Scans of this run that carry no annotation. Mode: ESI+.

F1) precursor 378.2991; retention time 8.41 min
strong (>30%): 378.2981
medium (5-30%): 56.9383 97.0614 107.0838 123.1200 141.0867 142.1624 143.1651 177.1068 179.1468 187.0775 205.1897 223.1266 237.1829 238.2156 239.2110 240.2290 253.2369 254.2831 255.2870 256.2386 265.2268 295.7641 296.1613 301.1790 376.2693

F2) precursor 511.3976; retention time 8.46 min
strong (>30%): 511.3953
medium (5-30%): 123.0405 125.1311 149.1340 150.0981 167.8165 178.1651 178.9630 187.1619 195.1077 217.2029 225.1497 252.2686 253.1734 263.1176 265.2299 299.0968 309.1721 309.2281 319.8307 323.2424 337.2911 367.2819 384.2950 398.2661 398.3027 400.2744 409.2918 411.2976 442.8646 471.3574 485.0094 493.3950 508.3156 508.5865 509.3357

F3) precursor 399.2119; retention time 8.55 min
strong (>30%): 399.2082
medium (5-30%): 129.9926 132.0039 156.1372 235.1271 243.0851 253.1920 269.0646 281.2136 309.1891 311.2061 327.2042 339.2887 355.2420 365.2504
weak (<5%): 163.0191 208.1993 212.0941 258.9659 293.2088 307.2325 340.2886 358.1625 373.2638 381.3271 397.2738 397.3105

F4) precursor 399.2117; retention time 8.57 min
strong (>30%): 399.2095
medium (5-30%): 125.0953 131.0841 161.9817 291.9767 330.9280 352.2919 357.1573 359.1988 362.6849 363.6900 382.3970 397.2315
weak (<5%): 194.2023 239.2375 265.2491 271.2008 279.2069 281.2125 287.7413 299.1545 319.2292 334.2403 339.2882 397.3208

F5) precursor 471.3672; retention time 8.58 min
strong (>30%): 471.3635
medium (5-30%): 99.0577 123.0801 177.8118 178.1251 179.1758 183.1591 190.1330 195.0213 201.0201 203.1448 226.9538 252.8408 261.1003 285.0939 303.1232 339.2950 344.8791 353.2152 391.2234 423.2403 424.2299 453.3393 468.5405 469.2809 469.3197 469.3791

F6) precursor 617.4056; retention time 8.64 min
strong (>30%): 459.3079 460.3110 513.3541 583.3909 617.4057
medium (5-30%): 149.0570 149.0975 207.1015 211.1360 233.1692 260.8947 275.1967 277.2186 280.1823 291.1918 292.2353 301.1342 334.2077 344.2146 363.1855 389.2655 391.2803 400.2701 403.3029 448.2385 461.3119 480.3874 514.3587 517.3362 530.3516 553.3513 571.3589 572.3558 584.3968 599.3933 615.3862

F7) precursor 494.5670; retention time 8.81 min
strong (>30%): 494.5662
medium (5-30%): 148.1732 158.9616 167.1029 186.1831 191.0702 233.1452 238.1801 278.1774 288.9181 291.1649 294.2840 313.2097 313.2767 317.2805 327.1978 392.2087 397.1391 407.2569 419.1913 427.1953 433.8313 444.3739 491.3285 492.2907 492.5424

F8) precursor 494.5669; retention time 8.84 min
strong (>30%): 494.5662
medium (5-30%): 90.9835 185.1094 226.9518 241.1814 242.2861 253.1517 255.2364 257.2275 260.0918 270.3130 271.3195 288.9197 289.1481 305.1579 327.1189 350.1780 363.1180 377.1929 425.8805 431.1621 459.1539 479.3246 492.5432
weak (<5%): 492.3110

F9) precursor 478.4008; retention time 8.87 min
strong (>30%): 136.0864
medium (5-30%): 137.0879 138.0934 156.1387 163.1169 184.8871 209.1167 224.1027 226.9480 236.1173 259.1009 309.1302 328.9315 338.2184 356.9094 396.1479 409.1063 419.1218 437.3469 438.3318 446.8187 463.2777 475.3036 475.3694 476.3185 478.3979

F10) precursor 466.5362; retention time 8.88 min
strong (>30%): 466.5334
medium (5-30%): 137.0964 151.1188 195.1325 235.2046 289.1914 295.2334 464.3574
weak (<5%): 132.0909 132.9845 136.0842 149.1341 155.1082 194.1163 197.1142 207.2070 209.0100 214.2532 235.0632 240.2606 242.2875 243.9456 282.0709 293.1307 335.3036 442.3240 453.1890 463.2917 463.3329 463.7828 464.2287

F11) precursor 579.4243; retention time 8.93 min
strong (>30%): 365.2273 579.4238
medium (5-30%): 119.0816 121.0683 135.1184 142.1525 151.1166 153.0900 166.1189 181.1180 190.8639 216.9332 225.0751 226.9421 233.1482 251.1698 265.1781 279.1898 280.1871 292.1982 293.2124 325.1920 352.2173 366.2449 379.2458 408.2615 436.3177 463.3431 477.2218 487.2036 489.4245 505.3445 506.3626 519.3141 576.4728 577.4070

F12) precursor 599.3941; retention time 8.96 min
strong (>30%): 517.3478 557.3795 585.4135
medium (5-30%): 135.1162 137.1340 139.0752 145.1030 158.9642 185.1364 193.1198 193.1585 252.2783 264.2814 275.1988 277.2181 283.2225 309.1690 311.2160 315.1890 363.1558 421.2901 443.3075 465.3152 469.2991 477.3194 514.7845 515.3594 518.3537 545.3825 556.3699 558.3803 560.4777 565.4075 583.4661 596.5959 597.2426

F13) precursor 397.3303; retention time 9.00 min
strong (>30%): 397.3302
weak (<5%): 217.1943 243.2100 251.2363 286.3257 339.1931 341.4180 379.0736 380.1943 395.0322 395.1983

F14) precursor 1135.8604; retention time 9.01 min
strong (>30%): 579.4240 580.4247
medium (5-30%): 149.9910 205.0787 207.1015 216.9275 224.1358 225.0776 226.9524 236.2033 279.1964 280.1961 300.1892 309.1620 353.2249 363.2866 380.2525 435.3085 436.1311 456.7899 465.3246 468.3058 491.3397 515.1819 561.4155 562.4130 575.3812 579.0757 580.9930 581.4235 585.4196 589.1671 601.3986 686.3813 796.8811 923.5122

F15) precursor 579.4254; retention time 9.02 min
strong (>30%): 579.4225
medium (5-30%): 279.1936 365.2290
weak (<5%): 137.0990 139.0357 166.0628 179.0645 192.1507 193.1550 225.0728 237.1436 251.1624 280.1943 293.2061 309.1662 323.1839 352.2194 353.2252 354.2263 366.2282 367.2123 379.2435 384.2119 393.2492 407.2719 421.3010 435.3072 436.3172 453.3130 465.3190 468.2951 477.3156 478.3161 505.3507 561.4128 562.4172

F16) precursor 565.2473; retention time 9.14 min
strong (>30%): 503.2428 565.2432
medium (5-30%): 145.0981 163.0704 177.1651 226.9503 227.1521 251.1447 258.2209 268.9282 269.1273 275.1991 293.2119 295.1211 391.1256 391.1847 419.2336 421.2271 432.9323 438.1948 439.1619 452.2201 463.1940 464.2295 477.1803 477.2708 493.2551 504.2370 505.2389 506.2226 521.2799 524.2878 537.2534 562.4164 563.3127 563.4219

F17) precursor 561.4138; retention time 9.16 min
strong (>30%): 561.4095
medium (5-30%): 107.0508 275.2027 291.2010 293.2086 423.3432 503.2295 521.2495 543.4050 559.3818
weak (<5%): 147.1116 150.1371 179.0988 180.9788 188.1461 221.1896 226.9541 239.1516 271.1651 272.1689 276.2059 288.9258 289.1647 290.1775 295.2235 306.1736 360.6642 386.1936 424.8948 428.8546 451.9618 455.6545 477.2328 545.5005 559.2247 559.3452

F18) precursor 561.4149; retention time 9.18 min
strong (>30%): 561.4115
medium (5-30%): 125.0894 171.1168 193.1278 199.1509 220.9390 275.1999 276.2053 288.9200 291.1913 299.2516 309.1756 337.9549 419.2277 424.9001 460.3348 475.2541 505.2330 559.1114 559.3780
weak (<5%): 145.1028 197.0920 217.1911 219.2108 221.1099 223.1176 240.1556 278.1407 420.2430 466.5258 468.4452 473.8537 489.1689 503.2410 544.3976 559.2714

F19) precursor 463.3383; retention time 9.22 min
strong (>30%): 179.0692 235.1333 236.2118 246.1169 271.2334 273.1970 299.1961 353.2973 355.2189 385.2313 395.2328 438.1987 446.3638 463.3429

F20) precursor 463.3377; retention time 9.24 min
strong (>30%): 107.9669 179.1757 213.1418 242.2725 292.2385 296.1949 309.1879 329.2487 330.9083 336.2224 353.2936 419.8386 463.3367

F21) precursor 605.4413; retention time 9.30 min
strong (>30%): 517.3490 587.4254 605.4366
medium (5-30%): 247.1283 279.1926 352.2198 365.2297 366.2317 384.2080 435.3104 436.3142 437.3219 465.3187 468.3062 476.3430 493.3496 518.3511 588.4310 589.4318 603.4213
weak (<5%): 225.0739 309.1650 347.2129 367.2083 385.2115 421.2971 451.2970 475.3386 491.3281 499.3323 500.3385 505.3432 506.3469 516.3370 517.4344 602.4064

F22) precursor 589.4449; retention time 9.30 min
strong (>30%): 587.4295 589.4365
medium (5-30%): 123.1177 156.1312 161.1293 177.1623 182.0754 193.1555 201.0004 226.9583 245.1534 253.0879 295.2234 299.0519 302.2232 309.1791 321.2345 335.2456 365.2271 366.2300 371.1597 379.2552 454.3213 462.3337 467.3431 473.3123 487.3395 489.2481 494.3458 556.8408 571.4280 572.3847 573.3898 586.4208 587.3561 587.5587

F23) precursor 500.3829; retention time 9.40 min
strong (>30%): 500.3808
medium (5-30%): 158.9622 163.1116 184.0465 199.0976 211.0031 226.9484 233.0751 250.9931 363.2577 399.2556 428.7224 437.3366 462.0789 498.5718
weak (<5%): 287.0330 320.8608 351.1538 437.2409 441.3120 442.2909 446.6840 493.4081 497.5748

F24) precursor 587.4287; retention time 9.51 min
strong (>30%): 587.4280
medium (5-30%): 177.9606 335.2530 371.2135 499.7948 556.4371 569.4208 584.3719 585.3505 585.4040 585.5476
weak (<5%): 129.0709 149.1341 193.0062 200.9554 219.9540 220.9351 226.9511 235.2039 250.2654 273.2534 334.2516 337.1908 366.2607 380.2405 450.8158 486.3429 493.2094 500.3289 522.8030 551.8178 552.3322 554.8327 570.2775 584.4034 585.2857

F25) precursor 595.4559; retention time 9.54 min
strong (>30%): 595.4566
medium (5-30%): 158.9666 216.9097 253.2083 300.9721 315.2063 324.8797 343.2625 374.3067 395.3957 401.4817 418.3684 439.0615 463.2949 477.3912 489.8031 494.5642 507.8400 524.3604 553.2773 577.4335 593.4453
weak (<5%): 184.8902 226.9480 235.2038 311.2122 313.1075 389.2384 390.8656 502.8070 520.3439 525.2834 582.4804 592.5251 593.0390 593.3828

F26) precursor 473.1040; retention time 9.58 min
strong (>30%): 172.1138 471.1060 473.1012
medium (5-30%): 116.0532 118.0438 128.1449 135.0886 147.9289 167.1135 173.1162 208.0709 215.0237 221.0776 268.0253 355.2654 435.3298 453.3516 470.5379 471.2505 471.2894 471.3230
weak (<5%): 107.0490 108.0811 231.1927 265.9636 268.9547 288.0396 336.9869 340.9626 355.2954 395.4125 447.3374 454.3437 464.2946 469.5455 470.8618

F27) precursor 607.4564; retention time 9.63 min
strong (>30%): 607.4532
medium (5-30%): 173.0777 207.2074 293.2088 335.2186 337.2005 365.2278 366.2267 379.2440 393.2500 407.2724 421.2877 422.2913 463.3411 519.3657 533.3838 589.4441 590.4545 591.3959 605.2736 605.4406
weak (<5%): 135.0421 144.0811 166.0626 215.0526 233.1497 279.1964 299.9926 321.2348 355.1973 464.3502 505.3767 553.4931 600.4178 604.4194 605.3980

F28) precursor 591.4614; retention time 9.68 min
strong (>30%): 591.4573
medium (5-30%): 47.0532 149.0563 161.1268 169.0483 171.1039 181.1555 214.1749 217.1971 254.2196 257.0963 293.1378 305.2618 307.2680 308.8189 309.2982 317.2237 321.2403 325.2314 380.2949 388.9440 403.1984 449.2959 457.8408 463.3207 541.1082 541.4184 554.3840 555.8646 556.4560 570.4038 575.5319 583.9128 588.4341 589.4244 589.4927

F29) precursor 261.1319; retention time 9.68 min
strong (>30%): 261.1299
medium (5-30%): 113.0866 139.0681 179.8480 239.0931 250.2024 258.2880 259.1683

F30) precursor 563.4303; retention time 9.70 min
strong (>30%): 563.4274
medium (5-30%): 158.9648 165.1268 217.2020 220.0664 226.9519 232.1253 275.1981 277.2157 279.2318 297.2455 311.2195 312.2279 362.9236 453.3666 544.5168 560.4011 561.4031
weak (<5%): 147.1165 199.0248 201.0994 240.1006 249.2433 253.2132 293.2130 294.9320 339.1857 375.2162 388.3518 405.2794 430.9142 466.5452 521.0574 529.3080 545.4365 548.4725

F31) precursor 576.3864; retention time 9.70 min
strong (>30%): 576.3849
medium (5-30%): 133.0903 144.0787 185.1364 201.1220 217.1913 226.9542 235.2068 238.9056 250.1805 253.2185 354.2227 365.2371 374.1568 407.8316 442.8706 451.2896 462.5331 477.4003 494.5764 508.2891 517.4248 532.5318 544.8138 556.5220 561.4580 565.8901 573.3737 573.8454 573.9109 574.4026

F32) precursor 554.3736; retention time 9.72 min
strong (>30%): 551.8953 554.3715
medium (5-30%): 63.9142 116.1120 125.0956 137.1340 146.0972 148.1685 157.1377 164.1549 165.1739 167.0695 173.1563 235.2063 236.2073 253.2148 261.0848 265.9646 268.2661 281.2424 315.1961 327.2447 347.8948 452.4065 505.4439 515.2723 520.3400 530.5726 537.4847 547.2974 549.1008 551.3491 551.4023 551.8302 552.3462 552.3926

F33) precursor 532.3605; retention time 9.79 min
strong (>30%): 532.3572
medium (5-30%): 177.1678 213.1655 232.1283 236.2056 237.8976 254.2229 330.2386 336.7598 393.2184 395.2456 398.8504 406.2976 485.3692 487.3223 499.1412 508.3293 518.2444 521.2935 521.8762 528.1866 529.3587 529.8804 530.1140 530.3861
weak (<5%): 107.9671 151.1680 167.0874 214.1528 246.2298 363.9259 451.7927 460.2544 471.7942 472.8063 529.4111

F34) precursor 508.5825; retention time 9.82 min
strong (>30%): 508.5782
medium (5-30%): 164.1142 188.8759 198.2312 226.9544 270.3206 284.2988 319.2194 331.1302 331.1773 346.8082 371.1573 374.2226 375.1934 417.1528 431.4266 437.2334 444.2401 451.7593 467.3569 492.4414 493.5549 505.2608 506.2544 506.3171

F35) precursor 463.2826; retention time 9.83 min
strong (>30%): 149.1027 235.1005 463.2861
medium (5-30%): 139.1340 181.1183 210.1140 240.9558 329.2272 351.0910 389.2115 393.2149 421.3501 424.2720 428.3772 460.2847 461.1776

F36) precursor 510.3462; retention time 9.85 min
strong (>30%): 508.5811 510.3429
medium (5-30%): 137.0896 144.0762 196.0652 196.1070 217.1062 271.3257 306.8739 319.6920 329.2456 335.1619 371.1638 373.2176 373.7256 406.3937 411.4768 442.2995 453.4523 462.2289 469.3116 469.3634 481.2650 489.8340 499.3500 507.3281 507.3981 507.5756 507.7990 508.3355 508.5131 508.6581

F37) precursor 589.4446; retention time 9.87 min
strong (>30%): 589.4432
medium (5-30%): 135.0745 184.8981 194.0196 226.9482 250.8736 252.8818 270.1437 280.9160 298.3128 305.2029 306.8950 319.2281 320.2262 320.8640 335.2168 356.9097 383.1453 422.1754 447.2441 458.3086 460.1648 462.3405 473.3258 488.3667 489.3719 541.4511 551.8182 554.3644 571.4227 572.4324 581.0936 587.3058 587.3741 587.4249 587.5322

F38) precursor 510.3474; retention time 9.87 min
strong (>30%): 508.5777 510.3424
medium (5-30%): 155.0367 188.0971 192.9428 193.0451 217.9605 242.2797 245.2160 253.2307 267.0873 268.3019 269.2416 276.1729 308.1409 308.8855 310.9246 320.1763 320.2903 332.9214 347.1490 373.7104 374.2261 380.2834 425.3546 427.1420 469.3033 475.3067 499.8663 507.3282 507.8701 508.3592 508.4551 508.4910 508.6650 508.8232

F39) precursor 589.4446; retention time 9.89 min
strong (>30%): 589.4403
medium (5-30%): 135.0677 218.2076 277.1563 282.2511 311.2209 319.2227 319.2621 320.2265 321.2387 331.1846 377.7537 388.8483 405.3359 408.2460 454.8569 455.7487 456.8455 463.2871 465.4830 488.3774 501.2471 519.3284 523.2681 525.2933 534.2238 571.4407 571.9526 572.4610 585.9546 587.4235
weak (<5%): 318.0435 460.3446 511.9755 553.3698 573.4417

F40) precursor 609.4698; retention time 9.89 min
strong (>30%): 609.4686
medium (5-30%): 179.1017 181.1049 207.1073 218.1958 221.1278 252.8749 262.2568 271.8049 325.2044 331.2028 333.2051 335.2171 362.9210 365.2184 367.1721 379.1727 404.9073 407.3016 411.7036 459.1924 472.9107 477.3184 478.3205 482.0606 492.8744 496.1538 551.4495 575.8288 577.9081 591.4547 605.5009 606.4380 607.3338 607.3863 607.4498

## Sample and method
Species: Cyanobacteria
Instrument: maXis
Preparation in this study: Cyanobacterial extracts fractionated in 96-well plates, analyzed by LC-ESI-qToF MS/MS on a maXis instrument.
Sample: method: LC-ESI-qToF MS/MS, maXis
Title: Cyanobacteria
